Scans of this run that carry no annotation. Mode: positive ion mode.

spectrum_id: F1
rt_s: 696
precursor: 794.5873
mzs: [109.0991, 124.9956, 184.0752, 235.2769, 278.9857, 343.2432, 584.3000, 590.5051, 604.3721, 625.5038, 654.5309, 656.5525, 710.6263, 737.4529, 738.3885, 759.5895, 779.4924, 780.5731, 781.5740, 782.5630, 783.5243, 794.5940]
intensities: [8, 24, 25, 8, 7, 8, 8, 7, 8, 7, 12, 5, 6, 6, 7, 6, 7, 15, 14, 8, 6, 100]

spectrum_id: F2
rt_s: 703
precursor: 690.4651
mzs: [98.9893, 104.1054, 125.0005, 184.0821, 186.0838, 261.0854, 305.2186, 313.7259, 314.2223, 343.1513, 381.3876, 470.3763, 473.8764, 503.3011, 518.3187, 632.4425, 671.5219, 673.4460, 674.4415, 677.4286, 688.4736, 690.4678]
intensities: [2, 2, 6, 5, 2, 1, 2, 2, 2, 2, 1, 1, 2, 4, 2, 2, 2, 4, 5, 3, 6, 100]

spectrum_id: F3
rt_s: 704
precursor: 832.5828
mzs: [104.0999, 109.0979, 125.0023, 146.9844, 184.0755, 266.9980, 303.0076, 325.0294, 355.1037, 356.0749, 373.0632, 430.0800, 525.3721, 592.3431, 627.4990, 650.5545, 678.4811, 690.2521, 738.3845, 773.4974, 775.4839, 832.5801]
intensities: [20, 27, 67, 26, 43, 22, 29, 16, 19, 20, 24, 17, 21, 20, 20, 18, 42, 19, 18, 18, 18, 100]

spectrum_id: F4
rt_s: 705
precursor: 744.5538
mzs: [104.1018, 121.0941, 184.0785, 283.2012, 306.2709, 308.2922, 532.3348, 537.4396, 547.3359, 560.4116, 603.5317, 604.5314, 605.5481, 624.3877, 678.4468, 683.4793, 728.5354, 729.5325, 741.5095, 741.9969, 742.5142, 744.5529]
intensities: [14, 7, 25, 7, 6, 9, 6, 6, 9, 6, 76, 44, 19, 6, 6, 6, 8, 8, 23, 7, 85, 100]

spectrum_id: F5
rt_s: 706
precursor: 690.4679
mzs: [104.0966, 117.0933, 125.0015, 184.0765, 239.8018, 292.2169, 393.1692, 503.2781, 514.9933, 605.3793, 606.4124, 619.4172, 620.4178, 645.4214, 647.4411, 671.5733, 673.4225, 674.4492, 677.4554, 686.7449, 688.4938, 690.4704]
intensities: [1, 1, 3, 5, 1, 1, 1, 2, 1, 1, 1, 2, 1, 1, 2, 1, 6, 4, 2, 2, 7, 100]

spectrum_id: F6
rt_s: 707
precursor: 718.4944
mzs: [104.1114, 124.9977, 184.0896, 383.3244, 503.3018, 577.4924, 578.3836, 619.3771, 620.3846, 621.3885, 630.4316, 631.4053, 673.4664, 675.4719, 699.4518, 700.4647, 701.4648, 702.4749, 703.4780, 704.4766, 715.4689, 716.4615]
intensities: [23, 74, 24, 18, 39, 26, 21, 22, 50, 35, 44, 23, 28, 18, 57, 36, 100, 84, 31, 23, 21, 60]

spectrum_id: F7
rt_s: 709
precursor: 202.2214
mzs: [100.1077, 142.1582, 143.1627, 184.2047]
intensities: [52, 100, 12, 4]

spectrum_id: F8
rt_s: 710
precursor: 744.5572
mzs: [95.0939, 104.1065, 123.1208, 125.0001, 184.0663, 313.2981, 357.3369, 441.2633, 446.2995, 466.3392, 503.2984, 547.3167, 603.5312, 604.5361, 605.5527, 698.5007, 727.5624, 728.5286, 729.4976, 741.4878, 742.4920, 742.7172]
intensities: [8, 12, 8, 27, 17, 9, 12, 9, 9, 10, 11, 18, 59, 21, 25, 8, 30, 29, 17, 25, 100, 16]

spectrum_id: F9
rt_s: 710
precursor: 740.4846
mzs: [95.0854, 104.1015, 107.0826, 125.0020, 184.0755, 309.2718, 313.3057, 357.3407, 362.1584, 412.3268, 454.3068, 520.4474, 601.5392, 644.4775, 645.5071, 677.4781, 678.4457, 720.5121, 727.5525, 737.5378, 738.4868, 740.4932]
intensities: [4, 4, 4, 8, 10, 5, 7, 4, 6, 5, 4, 4, 6, 6, 4, 4, 4, 4, 13, 4, 6, 100]

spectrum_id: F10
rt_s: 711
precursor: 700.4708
mzs: [104.1037, 115.0711, 124.9950, 146.9756, 184.0754, 291.2192, 313.3065, 319.7378, 341.2960, 349.3464, 358.4009, 371.0955, 400.7675, 445.1057, 459.2831, 503.3105, 559.4329, 633.4729, 683.5375, 684.5228, 685.5131, 698.4448]
intensities: [17, 15, 59, 12, 33, 14, 24, 15, 13, 14, 12, 24, 13, 12, 19, 30, 26, 13, 100, 42, 21, 50]

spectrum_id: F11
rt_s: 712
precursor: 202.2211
mzs: [100.1079, 128.1444, 142.1591, 143.1621]
intensities: [67, 6, 100, 14]

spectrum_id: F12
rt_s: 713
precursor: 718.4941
mzs: [104.1036, 124.9994, 149.1210, 184.0764, 471.4490, 503.3035, 619.3873, 620.3830, 630.4052, 631.4050, 635.4081, 662.4167, 672.4387, 673.4539, 698.4345, 699.4577, 700.4471, 701.4608, 702.4771, 703.4871, 716.5267, 718.5030]
intensities: [8, 15, 4, 7, 4, 6, 7, 9, 10, 7, 5, 5, 4, 5, 4, 12, 10, 35, 15, 23, 11, 100]

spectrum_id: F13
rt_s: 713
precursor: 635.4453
mzs: [97.0576, 101.0816, 184.0776, 291.2215, 349.2168, 353.3727, 354.2341, 375.0904, 377.2473, 378.1927, 395.2737, 444.3753, 453.3215, 465.3271, 527.3544, 539.4619, 550.3340, 586.4136, 589.3391, 619.3797, 620.3768, 632.5674]
intensities: [10, 9, 20, 13, 11, 10, 13, 10, 11, 10, 20, 14, 20, 12, 12, 11, 13, 20, 10, 100, 9, 16]

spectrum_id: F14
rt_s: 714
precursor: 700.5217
mzs: [125.0005, 184.0718, 286.0086, 299.0664, 320.2297, 337.2696, 342.7498, 357.3315, 372.0908, 395.2579, 398.2468, 431.0978, 459.2757, 470.3367, 503.3001, 504.2932, 559.4281, 683.5231, 684.5287, 685.5187, 687.4567, 698.4503]
intensities: [21, 29, 20, 31, 19, 29, 34, 45, 22, 23, 22, 19, 36, 37, 40, 24, 28, 100, 60, 31, 28, 45]

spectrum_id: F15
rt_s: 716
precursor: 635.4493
mzs: [104.0992, 124.9939, 285.2000, 287.1858, 308.2838, 313.7272, 337.2145, 353.3394, 395.2640, 419.2435, 435.2904, 452.3399, 465.3553, 495.3987, 512.3369, 529.3683, 540.3953, 583.4621, 619.3882, 620.3920, 620.5442, 632.6161]
intensities: [11, 36, 13, 12, 13, 16, 14, 11, 13, 11, 18, 11, 11, 12, 14, 13, 12, 11, 100, 45, 13, 11]

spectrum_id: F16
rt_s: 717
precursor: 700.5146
mzs: [98.9888, 104.1042, 105.0632, 125.0027, 184.1164, 292.2356, 367.2579, 371.0953, 429.0908, 445.1036, 459.2798, 470.3227, 503.3041, 516.3597, 528.3813, 619.3818, 644.4275, 683.5261, 684.5367, 685.4649, 686.5383, 698.4460]
intensities: [31, 17, 20, 49, 20, 21, 19, 27, 18, 21, 18, 19, 66, 18, 21, 26, 20, 100, 43, 17, 25, 31]

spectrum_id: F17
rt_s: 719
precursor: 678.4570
mzs: [125.0006, 184.0703, 327.0784, 335.2061, 383.1393, 437.9314, 439.2158, 495.2715, 496.2986, 607.3856, 632.4200, 635.4299, 658.4045, 659.4136, 660.4314, 661.4321, 662.4313, 663.4547, 663.6822, 664.4473, 676.4584, 678.4633]
intensities: [14, 5, 14, 5, 15, 4, 18, 12, 5, 10, 5, 5, 4, 17, 9, 38, 24, 50, 5, 25, 20, 100]

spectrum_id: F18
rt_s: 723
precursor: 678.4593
mzs: [124.9976, 184.0773, 307.1033, 327.0811, 383.1389, 384.1448, 439.2010, 440.2036, 495.2633, 496.2838, 551.3206, 607.3905, 608.3827, 659.4160, 660.4262, 661.4311, 662.4324, 663.4522, 664.4542, 665.4527, 676.4600, 678.4650]
intensities: [6, 7, 5, 10, 35, 5, 46, 6, 34, 10, 6, 12, 11, 6, 8, 38, 14, 100, 36, 4, 10, 77]

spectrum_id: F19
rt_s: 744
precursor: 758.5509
mzs: [57.9933, 86.0947, 98.9794, 104.1018, 124.9943, 137.0983, 184.0749, 185.0849, 299.0421, 301.0583, 313.1689, 315.1010, 373.1133, 476.3091, 698.6414, 713.4532, 719.9977, 723.5797, 736.4483, 740.4283, 743.7050, 756.5250]
intensities: [17, 24, 20, 69, 100, 20, 54, 20, 22, 11, 22, 23, 10, 11, 24, 23, 14, 12, 15, 16, 15, 35]

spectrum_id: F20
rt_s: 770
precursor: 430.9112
mzs: [90.9713, 126.8323, 158.9600, 294.9234, 295.0490, 360.1565, 362.9379]
intensities: [22, 7, 100, 10, 11, 5, 17]

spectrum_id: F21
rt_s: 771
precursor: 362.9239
mzs: [90.9742, 158.9605, 297.3325, 361.2775]
intensities: [39, 100, 7, 31]

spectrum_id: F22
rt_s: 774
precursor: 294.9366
mzs: [90.9720, 133.9762, 158.9654, 159.1252]
intensities: [17, 29, 100, 10]

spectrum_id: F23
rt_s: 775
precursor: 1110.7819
mzs: [158.9609, 294.9442, 430.9147, 431.9153, 566.8919, 567.8975, 702.8609, 838.8383, 839.8447, 974.8058]
intensities: [12, 8, 100, 9, 34, 5, 28, 66, 7, 8]

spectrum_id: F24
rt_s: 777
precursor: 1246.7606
mzs: [158.9626, 430.9128, 431.9184, 702.8664, 838.8425, 974.8109, 975.8225, 1110.7992, 1246.7625]
intensities: [7, 100, 11, 34, 23, 48, 8, 5, 5]

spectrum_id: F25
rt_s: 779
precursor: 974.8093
mzs: [430.9102, 431.9150, 432.9107, 566.9180, 702.8579, 703.8655, 838.8322]
intensities: [100, 22, 10, 6, 7, 6, 5]

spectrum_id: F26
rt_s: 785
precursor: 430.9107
mzs: [158.9652, 159.9603, 176.9678, 294.9380, 389.2850, 429.3236]
intensities: [100, 11, 11, 10, 6, 6]

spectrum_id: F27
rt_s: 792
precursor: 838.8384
mzs: [158.9668, 430.9117, 431.9182, 432.9209]
intensities: [5, 100, 25, 10]

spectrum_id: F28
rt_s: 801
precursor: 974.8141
mzs: [430.9126, 431.9160, 432.9137, 566.8834, 702.8711, 703.8785]
intensities: [100, 21, 12, 4, 4, 4]

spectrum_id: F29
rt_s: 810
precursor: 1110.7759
mzs: [158.9657, 430.9124, 431.9176, 566.8861, 702.8652, 838.8356, 839.8381, 974.8049]
intensities: [8, 100, 6, 29, 21, 46, 8, 6]

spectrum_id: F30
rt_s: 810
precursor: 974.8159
mzs: [294.9310, 430.9143, 431.9188, 432.9255, 566.8833, 702.8702]
intensities: [5, 100, 18, 12, 6, 5]

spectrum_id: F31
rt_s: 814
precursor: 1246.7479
mzs: [158.9642, 294.9379, 430.9147, 431.9149, 566.8735, 702.8658, 703.8630, 838.8417, 974.8085, 975.8238, 1110.7831]
intensities: [7, 9, 100, 7, 5, 32, 4, 22, 42, 8, 5]

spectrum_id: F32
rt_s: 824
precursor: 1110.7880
mzs: [158.9642, 294.9427, 430.9127, 431.9193, 566.8887, 702.8641, 838.8382, 839.8286, 974.8030]
intensities: [12, 5, 100, 6, 29, 25, 48, 6, 5]

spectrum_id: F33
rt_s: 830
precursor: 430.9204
mzs: [158.9632, 176.9826, 294.9399, 362.1807, 429.1843, 429.2937]
intensities: [100, 5, 12, 9, 7, 11]

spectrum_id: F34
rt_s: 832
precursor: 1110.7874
mzs: [158.9667, 294.9443, 430.9141, 431.9062, 566.8904, 702.8610, 838.8340, 839.8384, 974.8060]
intensities: [11, 7, 100, 7, 25, 28, 49, 6, 7]

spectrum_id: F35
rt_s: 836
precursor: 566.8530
mzs: [158.9640, 294.9379, 430.9145, 431.9164]
intensities: [57, 37, 100, 7]

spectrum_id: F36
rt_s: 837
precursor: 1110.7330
mzs: [158.9634, 430.9140, 431.9179, 566.8914, 702.8708, 838.8389, 839.8425, 974.7997]
intensities: [9, 100, 9, 25, 25, 45, 8, 5]

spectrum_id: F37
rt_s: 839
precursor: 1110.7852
mzs: [158.9622, 294.9349, 430.9137, 431.9099, 566.8917, 567.8934, 702.8610, 838.8386, 839.8408, 974.8196]
intensities: [8, 5, 100, 6, 30, 5, 23, 45, 8, 4]

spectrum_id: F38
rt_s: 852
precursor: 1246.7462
mzs: [158.9664, 294.9366, 430.9135, 431.9120, 566.8836, 702.8607, 703.8667, 838.8347, 974.8138, 975.8314, 1110.7831]
intensities: [8, 6, 100, 9, 8, 35, 6, 23, 48, 6, 9]

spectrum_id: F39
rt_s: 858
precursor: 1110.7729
mzs: [158.9636, 430.9143, 431.9242, 566.8879, 702.8622, 838.8379, 839.8484, 974.8151]
intensities: [9, 100, 5, 32, 23, 46, 5, 7]

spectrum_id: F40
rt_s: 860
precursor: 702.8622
mzs: [158.9632, 294.9426, 430.9129, 431.9163]
intensities: [16, 12, 100, 8]

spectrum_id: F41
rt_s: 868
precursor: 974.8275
mzs: [158.9610, 430.9087, 431.9183, 432.9172, 566.8718, 702.8812]
intensities: [11, 100, 29, 8, 6, 6]

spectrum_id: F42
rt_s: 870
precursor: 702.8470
mzs: [158.9619, 294.9359, 430.9130, 431.9147]
intensities: [10, 10, 100, 9]

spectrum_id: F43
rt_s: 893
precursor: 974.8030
mzs: [158.9622, 430.9131, 431.9142, 566.8907, 702.8666]
intensities: [4, 100, 20, 7, 11]

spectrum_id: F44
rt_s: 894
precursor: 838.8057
mzs: [430.9151, 431.9117, 432.9133]
intensities: [100, 26, 10]

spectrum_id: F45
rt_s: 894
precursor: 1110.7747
mzs: [158.9623, 294.9295, 430.9136, 431.9192, 566.8881, 702.8612, 838.8340, 839.8427, 974.8063]
intensities: [10, 5, 100, 8, 33, 27, 49, 9, 5]

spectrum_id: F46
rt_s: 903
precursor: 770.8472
mzs: [124.9947, 184.0602, 294.9374, 295.9389, 341.3235, 362.9261, 363.9261, 430.9135, 431.9106, 498.9016, 627.5259, 628.5298, 629.5255, 721.4654, 756.5325, 758.5656, 759.5680, 760.5739, 768.5583]
intensities: [9, 4, 35, 6, 4, 100, 5, 16, 5, 13, 49, 35, 7, 4, 5, 39, 22, 17, 16]

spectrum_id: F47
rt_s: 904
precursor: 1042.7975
mzs: [294.9333, 295.9757, 362.9326, 502.3286, 510.9123, 561.0056, 566.8764, 572.1497, 577.6788, 597.4587, 600.4713, 617.8610, 634.8607, 712.6152, 770.5459, 770.8690, 780.5710, 797.5320, 808.5638, 816.5048, 824.4846, 842.5215]
intensities: [35, 13, 100, 30, 13, 18, 30, 13, 14, 17, 15, 13, 48, 14, 15, 68, 32, 16, 20, 31, 17, 21]

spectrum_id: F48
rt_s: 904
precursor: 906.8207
mzs: [109.0986, 151.1125, 283.0078, 308.8969, 341.3189, 342.2849, 362.9132, 478.3432, 499.2457, 499.3637, 500.3450, 502.3388, 512.4107, 560.2860, 636.9379, 637.8086, 649.7689, 737.4624, 758.6313, 766.8322, 773.5621, 796.5226]
intensities: [47, 83, 53, 55, 57, 45, 58, 100, 62, 65, 52, 48, 55, 50, 57, 45, 50, 58, 67, 45, 53, 70]

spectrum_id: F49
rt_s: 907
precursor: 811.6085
mzs: [98.9818, 104.0983, 124.9921, 184.0831, 257.2484, 263.2458, 344.9675, 351.9691, 405.9541, 406.9317, 478.8663, 485.2090, 502.3194, 528.2523, 539.9231, 541.9266, 546.3688, 614.9001, 636.1049, 654.9898, 758.0542, 811.6127]
intensities: [17, 11, 16, 8, 8, 6, 6, 6, 13, 8, 7, 6, 7, 9, 12, 9, 7, 6, 6, 11, 7, 100]

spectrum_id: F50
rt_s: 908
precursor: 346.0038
mzs: [97.0721, 98.0867, 98.9735, 99.0846, 100.9660, 111.0921, 112.1012, 113.0985, 115.9777, 130.9943, 132.9856, 144.0013, 148.0054, 158.0093, 221.8830, 258.0055, 261.0230, 262.0244, 280.9412, 302.0196, 343.9999, 344.1374]
intensities: [35, 18, 8, 9, 5, 24, 23, 14, 6, 7, 10, 9, 7, 11, 7, 7, 6, 6, 6, 100, 4, 5]

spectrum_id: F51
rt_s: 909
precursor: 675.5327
mzs: [104.1034, 122.0573, 125.0076, 184.0616, 255.0803, 332.1439, 342.3497, 365.7902, 383.2302, 389.9789, 405.9331, 417.0762, 498.8090, 541.0544, 541.9326, 609.8233, 614.3538, 617.0021, 633.9030, 636.8086, 657.5688, 675.5391]
intensities: [5, 5, 10, 9, 4, 5, 6, 4, 6, 9, 4, 4, 4, 5, 8, 6, 4, 5, 4, 6, 5, 100]

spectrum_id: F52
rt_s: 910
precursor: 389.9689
mzs: [51.9430, 131.9981, 269.0916, 273.9622, 279.0008, 291.9745, 299.9963, 301.9916, 302.9984, 304.9833, 308.0959, 316.9357, 320.0031, 341.8399, 343.9835, 344.9853, 345.9822, 346.9878, 383.2412, 388.2883, 389.9742]
intensities: [7, 19, 4, 32, 5, 36, 5, 32, 6, 9, 7, 5, 7, 7, 5, 4, 100, 13, 9, 16, 20]

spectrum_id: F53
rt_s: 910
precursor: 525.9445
mzs: [301.9877, 345.9872, 347.0008, 387.9627, 389.9746, 390.9734, 481.9572, 524.2958]
intensities: [6, 39, 4, 6, 100, 14, 5, 5]

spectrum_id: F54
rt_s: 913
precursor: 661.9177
mzs: [273.9679, 278.9551, 291.9740, 293.9671, 315.9611, 329.9364, 389.9688, 390.9709, 391.9681, 421.8612, 508.4723, 520.0137, 525.9406, 526.9519, 534.0286, 578.8240, 592.9383, 596.8550, 620.0455, 625.4313, 638.9312, 642.8566]
intensities: [11, 9, 23, 8, 9, 8, 92, 14, 8, 11, 12, 9, 100, 23, 8, 10, 10, 9, 11, 10, 7, 7]

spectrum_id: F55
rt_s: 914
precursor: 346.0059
mzs: [95.0525, 97.0664, 99.0835, 100.9554, 111.0914, 112.0973, 113.0947, 113.9861, 114.9364, 115.9780, 116.9467, 119.0142, 127.9807, 171.0435, 186.0020, 258.0238, 258.1360, 259.0247, 302.0148, 303.0285, 304.0127, 319.0092]
intensities: [18, 18, 35, 19, 36, 78, 15, 11, 14, 8, 10, 10, 9, 11, 9, 28, 12, 15, 100, 34, 11, 8]

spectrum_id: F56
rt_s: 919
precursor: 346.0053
mzs: [95.0560, 97.0722, 101.9624, 109.9715, 111.0953, 112.0996, 112.9501, 113.1030, 115.9777, 128.9475, 133.9948, 145.9848, 156.0841, 258.0324, 259.0811, 299.1030, 300.9518, 302.0157, 303.0193, 329.1927, 346.0016]
intensities: [10, 22, 4, 4, 10, 33, 4, 9, 7, 4, 5, 4, 5, 18, 5, 5, 5, 100, 18, 5, 13]

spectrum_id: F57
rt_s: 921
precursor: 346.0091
mzs: [95.0525, 97.0767, 97.9640, 99.0846, 102.9567, 111.0903, 112.1029, 113.1027, 113.9820, 131.9669, 151.0222, 173.0398, 258.0304, 260.0435, 269.9075, 277.0324, 301.3710, 302.0148, 303.0200, 305.8120, 323.8812, 346.0129]
intensities: [9, 19, 12, 22, 5, 12, 47, 12, 6, 6, 5, 7, 34, 6, 6, 4, 8, 100, 15, 4, 7, 12]

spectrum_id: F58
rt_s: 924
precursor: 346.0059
mzs: [97.0674, 98.0727, 101.9587, 111.0866, 112.0965, 114.0757, 116.9693, 171.0198, 172.0292, 186.0626, 202.0008, 258.0358, 277.0043, 283.8939, 293.0259, 300.0116, 302.0182, 303.0137, 305.1364, 318.8993, 320.8166, 343.9833]
intensities: [20, 6, 5, 20, 45, 8, 7, 6, 7, 7, 5, 25, 5, 7, 6, 6, 100, 22, 5, 5, 12, 5]

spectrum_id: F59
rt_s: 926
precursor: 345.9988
mzs: [95.0530, 97.0694, 97.9679, 98.9616, 99.0870, 111.0817, 112.0992, 114.9667, 116.9922, 128.9834, 133.9926, 136.0111, 145.9871, 154.9950, 250.8988, 257.0136, 258.0225, 265.8649, 279.9531, 290.0182, 299.0426, 302.0215]
intensities: [10, 74, 16, 10, 20, 9, 31, 14, 11, 10, 10, 13, 9, 12, 10, 9, 16, 9, 13, 11, 11, 100]

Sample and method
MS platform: micrOTOF-Q II
Run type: blank
Dataset: Study on the metabolomics and lipidomics approach of cells infected by SARS-CoV-2 virus
Keywords: mass spectrometry, metabolomics, lipidomics, SARS-CoV-2
